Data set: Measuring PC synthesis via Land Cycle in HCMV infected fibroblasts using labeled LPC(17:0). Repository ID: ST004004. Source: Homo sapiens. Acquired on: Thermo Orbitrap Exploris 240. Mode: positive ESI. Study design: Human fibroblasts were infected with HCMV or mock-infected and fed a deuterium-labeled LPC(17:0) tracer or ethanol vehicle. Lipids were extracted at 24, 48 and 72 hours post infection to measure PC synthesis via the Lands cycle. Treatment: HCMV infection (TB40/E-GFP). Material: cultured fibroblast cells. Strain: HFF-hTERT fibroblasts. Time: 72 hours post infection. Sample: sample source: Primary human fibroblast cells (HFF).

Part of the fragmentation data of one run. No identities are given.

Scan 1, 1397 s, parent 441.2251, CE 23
strong (>30%): 441.2247
weak (<5%): 103.1195 404.8845 63.0392

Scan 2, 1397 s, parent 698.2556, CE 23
strong (>30%): 512.0231 241.7923 143.1349 88.9781 80.9477 220.0281 98.9376 79.0736

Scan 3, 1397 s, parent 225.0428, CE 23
strong (>30%): 225.0432 134.1368 147.9428 98.0474 155.9688

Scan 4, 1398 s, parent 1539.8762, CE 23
strong (>30%): 387.7543 389.5896 805.6799 620.7596 562.1763 437.9082 314.3821 273.8431 900.2126 172.7116 467.3922 228.2393

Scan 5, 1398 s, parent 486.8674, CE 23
strong (>30%): 122.8047 219.9585 130.7669 107.6332 59.2889 212.4708 52.7339 190.6307 58.5828 358.7440 165.1846 153.6136

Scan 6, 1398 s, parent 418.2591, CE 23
strong (>30%): 350.8925 359.7004 340.2877 198.9964 186.0157 370.0295

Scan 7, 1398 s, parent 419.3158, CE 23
strong (>30%): 228.0117 263.9322 163.8058 390.6979 340.3333 211.7613 383.7093 359.0595

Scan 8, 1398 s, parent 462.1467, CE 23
strong (>30%): 418.6820 292.1478 336.1196 196.0712

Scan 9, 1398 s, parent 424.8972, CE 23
strong (>30%): 356.8487 68.9350 56.0386 204.0471 206.9995

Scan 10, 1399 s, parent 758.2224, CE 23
strong (>30%): 299.0615 429.0886 503.1070 415.0362 355.0692 359.0286 281.0508
medium (5-30%): 239.0954 221.0846 167.0553 149.0450 341.0180 758.2234 225.0431

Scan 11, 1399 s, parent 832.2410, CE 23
strong (>30%): 355.0697 299.0620
medium (5-30%): 429.0870 239.0951 221.0849 415.0363 281.0507 359.0280 494.1283 107.9667 206.1608 100.9043 303.9482 545.4713

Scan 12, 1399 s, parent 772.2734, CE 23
strong (>30%): 202.0657 184.0738 221.0850 104.0165 459.4054 360.6776 332.8001 330.2744 193.2249 461.0485 211.7572 202.9059

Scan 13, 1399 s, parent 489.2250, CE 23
strong (>30%): 489.2251
medium (5-30%): 448.6412 106.4093 52.9473 63.6527 175.4351 63.1552 102.2963 95.1527 58.5648

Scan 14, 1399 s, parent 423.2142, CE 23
strong (>30%): 423.2135
medium (5-30%): 71.4557 74.3289 142.6897

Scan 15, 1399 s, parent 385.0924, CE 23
strong (>30%): 385.0920
medium (5-30%): 225.7385 87.0781 57.0216 215.0506 63.0329 51.0349 164.0625

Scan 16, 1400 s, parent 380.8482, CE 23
strong (>30%): 312.8611 249.9169 198.0091 87.9189
medium (5-30%): 102.9656 234.1391 65.0283 275.2045

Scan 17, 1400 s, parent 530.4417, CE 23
strong (>30%): 378.0797 216.6484 134.9998 89.8079 74.6700 73.4645 56.4841 170.7659 78.1622 72.2991 82.5391 56.5286 123.6955 76.3050

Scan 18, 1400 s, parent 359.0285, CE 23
strong (>30%): 50.0028 284.9816 243.7723

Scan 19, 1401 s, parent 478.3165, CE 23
strong (>30%): 421.9739 292.7018 198.8056 57.9999

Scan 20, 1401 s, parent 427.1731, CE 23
strong (>30%): 427.1714
medium (5-30%): 266.3199 82.9735 233.2861 181.2182 253.7530 53.0028 286.7747 55.9607 51.0276

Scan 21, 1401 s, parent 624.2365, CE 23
strong (>30%): 468.9844 209.1276 450.3085 86.1051 106.9798 322.8493

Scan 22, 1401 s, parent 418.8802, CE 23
strong (>30%): 202.0657 258.7288 274.2179 371.2905 203.0482 239.9920

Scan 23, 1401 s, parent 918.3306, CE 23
strong (>30%): 356.0775 169.1310 368.8369 175.0032

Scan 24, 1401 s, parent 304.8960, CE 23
strong (>30%): 276.9405 121.6585 215.3839 56.3851

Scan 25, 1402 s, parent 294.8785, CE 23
strong (>30%): 164.9203 91.8274 205.8328 112.7509 111.3439

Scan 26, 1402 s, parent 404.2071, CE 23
strong (>30%): 179.2173 115.9925 55.9237 206.2007 159.1966

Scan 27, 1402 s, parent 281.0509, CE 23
strong (>30%): 281.0511 187.1652 276.1882 83.0533 115.9020

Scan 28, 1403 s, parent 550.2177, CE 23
strong (>30%): 202.0657 415.4044 68.9704 199.0760 278.7487 159.9906

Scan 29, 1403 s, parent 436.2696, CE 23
strong (>30%): 316.5684 176.6384 355.6773 87.0632 361.4677 75.9901 201.5947 50.3731 57.1747

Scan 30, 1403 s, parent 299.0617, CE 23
strong (>30%): 299.0618 108.8578 266.9102

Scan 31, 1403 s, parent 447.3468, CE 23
strong (>30%): 231.3993 52.3919 242.0808 68.7368 65.5346 94.2378 204.2714 111.7289 97.8816 281.4565 106.6553 91.9108 74.7913

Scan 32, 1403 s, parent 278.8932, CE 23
strong (>30%): 67.0644 196.0708 162.7956 150.1296

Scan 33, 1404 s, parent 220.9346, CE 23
strong (>30%): 90.9766
medium (5-30%): 52.0232

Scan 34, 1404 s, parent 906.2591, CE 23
strong (>30%): 107.9669 299.0632 549.1666 150.8191 114.9614 149.0738

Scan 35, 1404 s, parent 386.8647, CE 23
strong (>30%): 96.9975 50.0502 83.8828 306.7603 119.0746 350.9003 109.9479

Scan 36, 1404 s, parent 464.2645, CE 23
strong (>30%): 260.0551 339.7901 137.8225 161.9202

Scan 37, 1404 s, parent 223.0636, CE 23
strong (>30%): 223.0636 203.0853

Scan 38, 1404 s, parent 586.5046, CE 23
strong (>30%): 333.2253 107.0009 456.5403 341.1065 453.8176 84.1145

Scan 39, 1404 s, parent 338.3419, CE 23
strong (>30%): 338.3416 95.0552 254.2050 68.0959 256.9909 271.3098

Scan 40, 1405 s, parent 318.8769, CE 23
strong (>30%): 202.0657 188.9190 148.1384 53.0211

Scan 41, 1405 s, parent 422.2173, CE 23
strong (>30%): 177.8384 113.1444 124.8575 117.8377

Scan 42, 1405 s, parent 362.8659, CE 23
strong (>30%): 233.0540 354.2971 339.2901 309.9744

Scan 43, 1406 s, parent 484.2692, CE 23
strong (>30%): 284.2923 258.7314 92.0516 69.9409

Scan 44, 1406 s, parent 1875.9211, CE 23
strong (>30%): 1835.8201 1035.8557 1847.9681 1235.4797 329.2347 971.1300 429.3150 376.1813 152.5891 438.6518 230.9164 155.0120 314.0746

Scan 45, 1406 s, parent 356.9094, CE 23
strong (>30%): 87.0300 290.9757 144.9399 57.0483 181.9997 158.9989 59.0647 165.8290 169.9955

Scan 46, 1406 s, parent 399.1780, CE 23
strong (>30%): 399.1778
weak (<5%): 202.0657 160.8690 296.7915 146.9850 77.8866

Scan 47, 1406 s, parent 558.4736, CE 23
strong (>30%): 506.7951 285.2875 331.3913 153.8713 118.9643 276.9726 259.8121

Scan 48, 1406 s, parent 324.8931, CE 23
strong (>30%): 178.8224 310.9350 231.1884 116.1405 249.9543 133.0844 163.0906 223.0009

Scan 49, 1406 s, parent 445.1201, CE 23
strong (>30%): 359.0264 71.9000 138.8961 182.9900 94.1279 92.0808 101.9258 80.0789 165.8018

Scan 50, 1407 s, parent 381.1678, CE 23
strong (>30%): 381.1676
medium (5-30%): 312.8608 73.0824 73.0313 94.0036 52.0149

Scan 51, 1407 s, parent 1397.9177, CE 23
strong (>30%): 1151.9937 338.3116 1271.7584 247.2664 617.2964 274.3235 591.1440 343.6769 978.4022 371.8693 252.3066 190.9981

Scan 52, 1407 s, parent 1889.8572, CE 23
strong (>30%): 739.8608 774.3755 1510.8036 452.7031 278.3636 166.1330 183.8430 163.8568

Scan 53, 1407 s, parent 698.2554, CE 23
strong (>30%): 369.1229 239.0954 221.0844 295.1029 588.3109 80.8953 594.8972 391.2050 331.3262 225.0441

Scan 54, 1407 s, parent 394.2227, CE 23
strong (>30%): 135.2675 95.2125

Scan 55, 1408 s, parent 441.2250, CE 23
strong (>30%): 441.2243
medium (5-30%): 318.8597 377.7408
weak (<5%): 154.0579 397.3053 172.2068 392.8212 428.1921 390.1471

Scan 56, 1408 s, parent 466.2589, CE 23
strong (>30%): 166.1598 429.0235 261.2400 182.7943 84.8782 61.9270 161.2050 148.0056

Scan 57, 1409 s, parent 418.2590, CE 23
strong (>30%): 350.8918 221.2000 93.0405 84.8828 110.9292 117.9291

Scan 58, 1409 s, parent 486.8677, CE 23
strong (>30%): 446.9461 214.2116 100.1071 141.9183

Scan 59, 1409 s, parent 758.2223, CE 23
strong (>30%): 299.0617 429.0892 503.1073 415.0363 355.0706 281.0511 359.0288
medium (5-30%): 239.0952 221.0850 167.0558 149.0451 295.1038 341.0185 225.0435

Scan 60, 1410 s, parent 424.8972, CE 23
strong (>30%): 70.0281 254.0589 408.1818 181.1373 242.2853
